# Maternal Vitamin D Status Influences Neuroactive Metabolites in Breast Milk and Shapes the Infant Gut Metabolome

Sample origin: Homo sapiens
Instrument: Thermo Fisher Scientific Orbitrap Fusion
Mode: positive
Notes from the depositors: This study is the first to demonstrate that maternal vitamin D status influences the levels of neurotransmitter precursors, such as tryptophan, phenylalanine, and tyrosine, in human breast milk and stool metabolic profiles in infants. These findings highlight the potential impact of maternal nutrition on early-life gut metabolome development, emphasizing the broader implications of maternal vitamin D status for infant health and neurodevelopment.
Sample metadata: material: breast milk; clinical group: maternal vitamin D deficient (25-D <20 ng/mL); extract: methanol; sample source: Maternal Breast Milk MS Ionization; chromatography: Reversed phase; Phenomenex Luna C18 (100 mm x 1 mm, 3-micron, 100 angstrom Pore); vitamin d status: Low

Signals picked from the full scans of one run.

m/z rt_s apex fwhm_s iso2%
155.991 2149 3.7e4 66 -
158.957 2149 1.6e4 6 -
471.240 2149 1.6e4 61 -
371.280 2150 1.6e4 3 -
494.811 2150 3.7e4 58 -
371.344 2150 1.5e4 8 -
110.522 2151 2.4e4 7 -
449.813 2151 1.4e4 57 -
350.966 2151 1.3e4 82 -
371.261 2151 2.0e4 4 -
187.957 2152 6.8e4 85 -
155.974 2152 3.1e4 105 -
275.889 2152 2.7e4 74 -
170.981 2153 4.0e4 79 -
186.961 2153 2.3e4 40 -
372.331 2153 2.0e4 4 -
371.403 2153 1.4e4 3 -
159.962 2153 6.2e4 84 -
141.983 2154 1.1e5 7 -
372.304 2154 2.0e4 8 -
186.951 2154 2.0e4 11 -
516.237 2154 8.7e4 87 -
329.455 2154 1.4e4 35 -
371.293 2155 3.3e4 4 -
114.964 2155 3.2e4 85 -
371.264 2155 2.3e4 10 -
158.965 2155 2.0e4 6 -
197.993 2156 1.8e4 71 -
208.420 2156 1.4e4 26 -
126.956 2157 4.7e4 87 -
158.965 2157 2.2e4 13 -
171.993 2157 9.4e4 104 -
110.522 2158 2.2e4 3 -
186.960 2158 1.7e4 14 -
113.966 2158 1.6e4 19 -
287.889 2159 2.4e4 55 -
117.935 2159 1.8e4 75 -
144.966 2159 1.7e4 62 -
301.888 2159 1.2e4 56 -
135.992 2159 2.6e4 65 -
372.332 2159 2.3e4 9 -
304.891 2159 8.2e4 73 -
408.787 2159 1.5e4 43 -
217.957 2160 2.0e4 41 -
143.040 2160 2.9e4 99 -
110.522 2161 2.2e4 6 -
244.998 2161 1.4e4 67 -
254.949 2161 1.3e4 77 -
141.983 2162 9.4e4 12 -
165.983 2162 4.9e4 35 -
371.292 2162 2.4e4 15 -
170.978 2162 2.2e4 68 -
236.939 2163 6.6e4 88 -
371.366 2163 2.5e4 24 -
130.492 2163 2.3e4 59 -
372.301 2163 1.6e4 16 -
372.299 2163 1.2e4 6 -
159.958 2165 1.2e4 69 -
174.977 2165 2.1e4 78 -
200.991 2165 1.7e4 25 -
177.975 2166 1.2e4 71 -
145.930 2166 2.5e4 84 -
158.957 2166 2.0e4 6 -
372.332 2167 1.9e4 10 -
284.207 2167 1.2e4 52 -
148.977 2168 7.9e4 122 -
127.967 2168 3.6e4 76 -
371.399 2168 1.6e4 10 -
130.966 2169 1.0e5 117 -
276.897 2169 3.1e4 66 -
158.958 2169 1.8e4 9 -
371.335 2169 7.2e4 5 -
158.966 2169 1.3e4 40 -
129.951 2170 1.7e4 82 -
188.960 2170 2.9e4 73 -
372.303 2172 2.4e4 13 -
371.263 2172 1.9e4 7 -
158.958 2172 1.8e4 3 -
371.228 2173 1.9e4 9 -
192.922 2173 1.4e4 52 -
371.329 2173 1.0e5 18 -
186.961 2173 2.3e4 34 -
158.965 2173 2.1e4 39 -
371.293 2174 2.0e4 2 -
232.980 2175 4.0e4 79 -
371.284 2175 1.3e4 12 -
372.332 2175 1.9e4 7 -
163.940 2175 5.4e4 140 -
242.982 2175 2.0e4 83 -
186.951 2175 1.4e4 2 -
158.957 2176 1.6e4 4 -
186.963 2176 1.3e4 24 -
141.983 2176 8.8e4 30 -
371.399 2178 1.3e4 12 -
167.977 2179 1.3e4 59 -
371.290 2181 2.9e4 7 -
190.993 2181 1.8e4 62 -
294.863 2181 4.5e4 74 -
217.957 2181 1.9e4 9 -
186.951 2181 1.9e4 12 -
